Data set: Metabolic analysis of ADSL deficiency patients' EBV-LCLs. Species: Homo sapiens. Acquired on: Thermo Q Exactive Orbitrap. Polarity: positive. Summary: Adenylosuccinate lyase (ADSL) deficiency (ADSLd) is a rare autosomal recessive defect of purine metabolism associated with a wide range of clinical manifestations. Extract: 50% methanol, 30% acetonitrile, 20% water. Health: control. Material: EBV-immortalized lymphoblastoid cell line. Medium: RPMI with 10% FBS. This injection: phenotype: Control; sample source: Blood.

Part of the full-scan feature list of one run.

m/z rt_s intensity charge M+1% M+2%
171.113 221 1.0e7 - - -
166.097 221 6.8e6 - - -
143.082 221 5.2e6 - - -
125.071 221 2.9e6 - - -
130.050 221 2.2e6 - - -
166.086 222 2.8e7 1 10 -
120.081 222 8.0e6 1 8 -
239.106 228 2.9e7 1 8 5
125.071 228 2.8e6 - - -
101.071 230 1.2e7 - - -
104.071 230 6.8e6 1 5 -
234.077 230 6.1e6 - - -
261.088 230 5.7e6 1 9 5
88.076 230 1.2e6 - - -
114.091 230 1.2e6 - - -
130.050 231 7.2e6 - - -
137.046 236 7.5e6 1 6 -
125.071 236 2.6e6 - - -
101.071 237 1.1e7 - - -
130.050 237 7.6e6 1 6 -
159.028 237 4.0e6 1 5 -
219.098 237 3.8e6 1 8 3
171.076 237 1.3e6 1 9 -
276.101 241 1.3e6 1 13 5
101.071 247 1.2e7 - - -
130.050 247 6.3e6 - - -
143.082 247 4.7e6 - - -
112.051 247 4.2e6 1 4 -
125.071 247 2.6e6 - - -
88.076 247 1.4e6 - - -
83.060 249 6.2e6 - - -
86.096 249 2.7e6 - - -
146.980 254 2.8e6 - - -
132.102 255 7.7e7 1 7 -
171.113 255 1.0e7 - - -
173.128 256 1.8e6 1 11 -
119.090 259 1.6e6 - - -
86.096 260 5.1e6 - - -
133.105 260 4.5e6 1 3 -
101.071 261 1.3e7 - - -
83.060 261 8.2e6 - - -
104.071 261 6.5e6 - - -
143.082 261 4.8e6 - - -
162.076 264 8.0e6 - - -
146.980 264 3.0e6 - - -
189.087 264 1.3e6 - - -
204.123 265 9.6e7 1 10 1
124.087 265 9.9e6 - - -
143.082 265 5.5e6 - - -
125.071 265 3.1e6 - - -
114.091 265 1.2e6 - - -
88.076 266 1.4e6 1 7 -
146.980 269 2.5e6 - - -
127.073 271 2.0e6 - - -
118.086 277 2.0e8 1 5 -
104.071 277 6.2e6 - - -
83.060 280 7.4e6 - - -
86.096 280 6.2e6 1 6 -
118.091 280 1.2e6 - - -
132.102 282 6.5e7 1 7 -
171.113 285 1.0e7 - - -
124.087 285 9.9e6 - - -
166.098 285 6.5e6 - - -
165.114 285 4.2e6 - - -
125.071 285 2.9e6 - - -
137.046 285 2.7e6 1 4 -
291.070 285 2.3e6 1 10 -
139.050 287 1.5e6 - - -
123.055 287 1.3e6 1 10 -
150.058 288 1.2e7 - - -
137.046 289 1.5e6 - - -
146.980 290 2.8e6 - - -
150.058 294 1.5e7 1 0 4
144.982 294 5.8e6 - - -
133.032 294 3.2e6 1 5 5
125.071 294 2.8e6 - - -
101.071 298 1.1e7 - - -
139.050 298 2.2e6 - - -
125.071 299 2.6e6 - - -
83.060 304 5.3e6 - - -
101.071 308 1.1e7 - - -
125.071 308 2.7e6 - - -
83.060 309 6.2e6 - - -
101.071 312 1.2e7 - - -
124.087 312 9.4e6 - - -
171.113 312 9.0e6 - - -
143.082 312 5.3e6 - - -
125.071 312 3.1e6 - - -
132.102 312 1.9e6 - - -
244.079 312 1.5e6 1 10 -
205.097 313 1.8e6 1 12 -
236.149 323 1.3e6 - - -
88.076 323 1.2e6 - - -
101.071 327 1.1e7 - - -
125.071 328 2.8e6 - - -
128.954 332 1.7e6 - - -
83.060 339 5.8e6 - - -
125.071 341 2.7e6 - - -
189.123 344 1.4e6 1 9 -
101.071 346 9.9e6 - - -
146.980 346 2.4e6 - - -
148.097 346 1.3e6 1 8 -
80.131 354 5.4e6 - - -
193.118 354 2.1e6 1 8 5
125.130 355 1.7e6 - - -
101.071 356 1.1e7 - - -
171.113 356 9.8e6 - - -
83.060 356 7.3e6 - - -
104.071 356 6.5e6 - - -
88.076 356 1.2e6 - - -
118.086 357 2.0e7 1 5 -
80.131 361 1.1e7 1 6 -
364.268 361 1.3e6 1 19 -
125.130 363 2.4e6 - - -
126.137 364 1.2e8 1 0 1
80.131 364 1.3e7 1 5 -
127.140 364 7.1e6 1 12 -
167.163 364 3.6e6 1 8 -
170.092 364 1.3e6 - - -
171.113 369 9.7e6 - - -
125.071 369 2.4e6 - - -
124.087 374 8.5e6 - - -
170.092 374 3.5e6 1 9 -
157.097 374 1.7e6 - - -
116.071 375 1.8e8 - - -
70.065 376 1.7e6 - - -
171.113 380 8.6e6 - - -
170.092 380 3.0e6 - - -
116.083 381 1.8e6 - - -
130.159 381 1.6e6 - - -
101.071 383 9.0e6 - - -
116.056 385 1.5e6 - - -
160.035 386 1.4e6 - - -
116.071 388 7.4e8 1 6 -
83.060 389 8.2e6 - - -
70.065 389 7.7e6 - - -
157.097 389 7.1e6 - - -
117.068 389 2.6e6 - - -
138.053 389 1.3e6 - - -
116.067 390 5.9e6 - - -
116.083 390 3.0e6 1 7 34
116.037 390 1.8e6 - - -
116.071 393 7.3e8 1 0 -
157.097 393 6.7e6 1 9 -
231.134 393 2.0e6 - - -
117.068 394 2.2e6 1 8 -
116.084 395 2.1e6 - - -
116.104 395 1.6e6 - - -
116.057 396 2.0e6 - - -
116.036 396 1.7e6 - - -
116.079 396 1.5e6 - - -
116.058 398 2.9e6 1 3 -
116.074 398 2.6e6 - - -
327.158 400 6.5e6 1 13 6
117.068 401 1.7e6 - - -
124.087 403 8.5e6 - - -
83.060 403 7.4e6 - - -
143.082 403 3.7e6 - - -
116.058 404 1.9e6 - - -
70.065 405 3.5e6 - - -
118.086 406 5.8e6 - - -
90.091 406 1.2e6 - - -
711.070 408 2.7e6 1 9 -
717.061 408 1.7e6 1 9 42
117.074 409 9.8e6 - - -
83.060 410 7.5e6 - - -
713.067 411 3.3e6 1 7 79
709.073 413 1.4e6 1 8 -
170.092 420 2.4e6 1 10 10
125.071 421 3.0e6 - - -
101.071 423 1.1e7 - - -
171.113 423 1.1e7 - - -
124.087 423 1.1e7 - - -
166.098 423 7.0e6 - - -
165.114 423 4.3e6 - - -
239.139 423 3.6e6 1 14 3
158.092 423 3.4e6 1 6 -
143.082 429 1.4e7 1 0 1
163.116 433 1.5e6 - - -
101.071 434 1.1e7 - - -
104.071 434 7.2e6 - - -
88.076 434 1.2e6 1 7 -
182.081 438 8.6e6 1 9 -
136.076 438 1.7e6 - - -
146.980 440 2.3e6 - - -
333.169 440 1.2e6 1 12 -
122.081 442 4.4e7 1 0 -
101.071 442 1.2e7 - - -
104.071 442 8.6e6 - - -
144.982 442 4.7e6 - - -
123.085 442 2.2e6 - - -
146.980 445 2.3e6 - - -
83.060 447 5.7e6 - - -
101.071 448 1.1e7 - - -
125.071 448 2.8e6 - - -
162.112 454 9.8e7 1 7 -
101.071 459 1.2e7 - - -
143.082 462 5.0e6 - - -
101.071 466 1.1e7 - - -
160.133 467 4.8e6 1 9 -
116.071 467 4.4e6 - - -
146.118 469 2.7e7 1 0 -
125.071 469 3.0e6 - - -
147.121 471 1.9e6 1 5 -
122.081 472 4.2e6 - - -
144.102 473 1.7e6 - - -
144.102 477 1.9e6 1 7 -
101.071 478 1.1e7 - - -
171.113 478 1.1e7 - - -
104.071 478 8.3e6 - - -
83.060 478 6.2e6 - - -
143.082 478 4.6e6 - - -
104.071 482 7.7e6 - - -
166.053 482 5.8e6 1 5 4
83.060 491 6.0e6 - - -
101.071 492 1.0e7 - - -
116.071 495 3.6e6 - - -
247.058 498 1.2e6 1 9 -
171.113 500 1.2e7 - - -
101.071 500 1.0e7 - - -
175.108 500 2.5e6 1 7 3
171.113 507 1.2e7 - - -
104.071 507 7.9e6 - - -
125.071 507 2.8e6 - - -
83.060 511 5.5e6 - - -
125.071 512 2.5e6 - - -
104.071 514 7.3e6 - - -
128.954 520 1.9e6 - - -
104.071 521 9.0e6 - - -
88.076 525 1.2e6 - - -
171.113 526 2.1e7 1 9 -
116.071 526 1.7e7 1 6 -
101.071 526 1.4e7 1 5 -
162.112 526 7.7e6 - - -
83.060 526 6.2e6 - - -
190.107 526 5.1e6 1 8 -
143.082 526 5.0e6 - - -
122.081 526 4.2e6 - - -
165.114 526 4.1e6 - - -
146.118 526 1.8e6 - - -
124.087 541 1.0e7 - - -
146.980 541 3.9e6 - - -
125.071 541 3.3e6 - - -
88.076 541 1.8e6 1 4 -
141.114 541 1.2e6 - - -
120.066 543 2.0e7 1 5 1
234.077 543 1.6e7 1 7 4
116.071 543 7.9e6 1 6 1
102.055 543 3.7e6 1 5 -
216.066 543 1.2e6 - - -
149.129 545 3.1e6 1 7 -
88.076 546 1.6e6 - - -
143.082 548 4.0e6 - - -
167.048 548 2.3e6 - - -
125.071 551 2.4e6 - - -
251.037 554 1.2e6 - - -
126.022 555 3.2e7 1 2 4
132.066 555 8.3e6 - - -
167.049 555 3.7e6 1 5 10
148.004 555 1.8e6 - - -
147.076 555 1.6e6 1 7 -
116.071 557 2.2e6 - - -
171.113 563 1.4e7 - - -
125.071 563 2.3e6 - - -
169.986 563 1.2e6 - - -
106.086 564 1.7e6 - - -
125.071 566 2.3e6 - - -
445.165 568 1.9e6 1 17 9
114.055 568 1.7e6 1 7 -
132.066 569 1.8e8 1 6 1
90.055 569 6.6e6 - - -
343.153 569 2.5e6 1 12 5
250.051 569 1.6e6 - - -
156.077 569 1.5e6 - - -
86.060 570 2.3e6 - - -
156.077 574 9.3e6 - - -
106.086 574 3.9e6 1 6 -
247.140 574 2.3e6 1 10 2
101.071 575 1.0e7 - - -
83.060 575 5.4e6 - - -
132.076 576 4.2e8 - - -
90.055 578 1.5e7 1 4 -
133.074 579 5.3e6 - - -
101.071 580 1.0e7 - - -
343.164 580 1.6e6 1 13 -
154.059 580 1.3e6 - - -
132.077 582 6.0e8 1 5 -
83.060 582 5.7e6 - - -
129.066 584 2.6e6 - - -
114.066 584 1.5e6 1 5 -
258.110 587 9.7e7 1 9 1
133.074 587 5.1e6 - - -
491.180 587 1.6e6 1 16 -
104.107 587 1.5e6 1 6 -
280.092 588 1.1e7 1 8 2
110.071 588 2.2e6 - - -
110.027 588 1.5e6 - - -
143.082 589 3.4e6 - - -
129.066 592 6.8e6 1 7 -
124.087 593 7.5e6 - - -
104.071 594 9.0e6 - - -
110.027 594 3.1e6 1 3 5
170.058 594 1.4e6 - - -
128.954 594 1.2e6 - - -
156.077 595 2.2e7 1 7 1
143.082 595 3.2e6 - - -
110.071 595 2.5e6 - - -
251.124 595 1.2e6 1 10 -
110.027 599 2.1e6 1 5 -
132.077 603 7.6e6 - - -
83.060 603 5.2e6 - - -
131.053 603 3.9e6 - - -
143.082 603 3.1e6 - - -
84.044 603 1.9e6 - - -
169.058 604 1.4e7 - - -
171.076 604 1.4e7 - - -
445.165 604 1.8e6 1 17 13
170.058 605 6.2e6 1 3 -
146.092 607 5.0e6 - - -
147.094 607 1.6e6 - - -
402.128 607 1.2e6 1 15 -
101.071 608 1.4e7 - - -
124.087 608 7.1e6 - - -
83.060 608 6.3e6 - - -
130.044 608 1.9e6 - - -
315.127 609 1.8e6 1 7 -
84.044 611 1.3e7 - - -
191.040 611 2.6e6 1 5 -
151.048 611 2.4e6 - - -
152.032 611 1.7e6 - - -
147.076 612 7.2e8 1 0 1
130.050 612 3.9e8 1 6 1
148.080 612 4.0e7 1 2 -
171.076 612 3.7e7 1 7 -
169.058 612 3.2e7 1 6 -
101.071 612 1.6e7 - - -
146.093 612 9.8e6 - - -
131.047 612 1.4e6 - - -
102.055 613 2.0e6 - - -
147.071 614 6.3e6 - - -
130.046 614 2.9e6 - - -
130.065 614 1.4e6 - - -
147.060 614 1.3e6 - - -
358.164 615 6.1e6 1 16 6
148.073 615 5.7e6 1 4 -
83.060 615 5.7e6 - - -
147.067 615 1.9e6 - - -
130.036 615 1.4e6 - - -
147.088 615 1.2e6 - - -
133.061 617 2.3e7 1 5 -
130.054 617 2.3e6 - - -
185.032 617 1.6e6 - - -
147.028 618 1.2e6 - - -
86.060 619 1.5e6 - - -
147.097 619 1.3e6 - - -
104.071 620 2.0e7 - - -
146.980 620 2.8e6 - - -
90.055 620 1.9e6 - - -
155.043 620 1.8e6 - - -
87.044 622 2.5e6 - - -
445.165 622 1.7e6 1 14 4
177.025 622 1.3e6 - - -
90.055 626 4.5e6 1 4 -
124.087 627 7.7e6 - - -
143.082 628 3.2e6 1 7 -
148.097 628 2.3e6 - - -
105.074 628 2.2e6 1 10 5
104.071 629 5.4e7 1 0 -
87.044 629 6.4e6 1 5 -
83.060 629 5.9e6 - - -
86.060 629 5.5e6 1 4 -
128.071 629 1.3e6 1 8 -
125.071 632 1.8e6 - - -
348.070 634 1.7e7 1 9 2
86.060 634 3.1e6 - - -
559.158 634 2.7e6 1 22 5
315.158 634 2.2e6 1 14 -
149.064 634 2.1e6 - - -
76.039 634 1.6e6 - - -
144.982 636 1.0e7 1 4 45
118.086 637 1.6e7 1 5 -
171.113 637 1.4e7 - - -
194.085 637 7.2e6 - - -
136.062 637 6.1e6 1 5 -
214.091 637 5.5e6 - - -
102.055 637 4.6e6 - - -
189.123 637 3.7e6 1 9 -
139.018 637 1.4e6 - - -
308.091 638 9.8e7 1 10 4
179.048 638 1.4e6 - - -
330.073 639 1.0e7 1 11 5
84.044 639 5.5e6 1 10 -
106.050 639 4.8e6 1 4 -
519.179 639 2.1e6 1 17 11
148.060 641 4.3e8 1 6 1
212.095 641 1.3e8 1 7 -
124.087 641 5.7e6 - - -
83.060 642 6.0e6 - - -
118.061 642 2.4e6 - - -
84.044 643 8.2e6 1 7 -
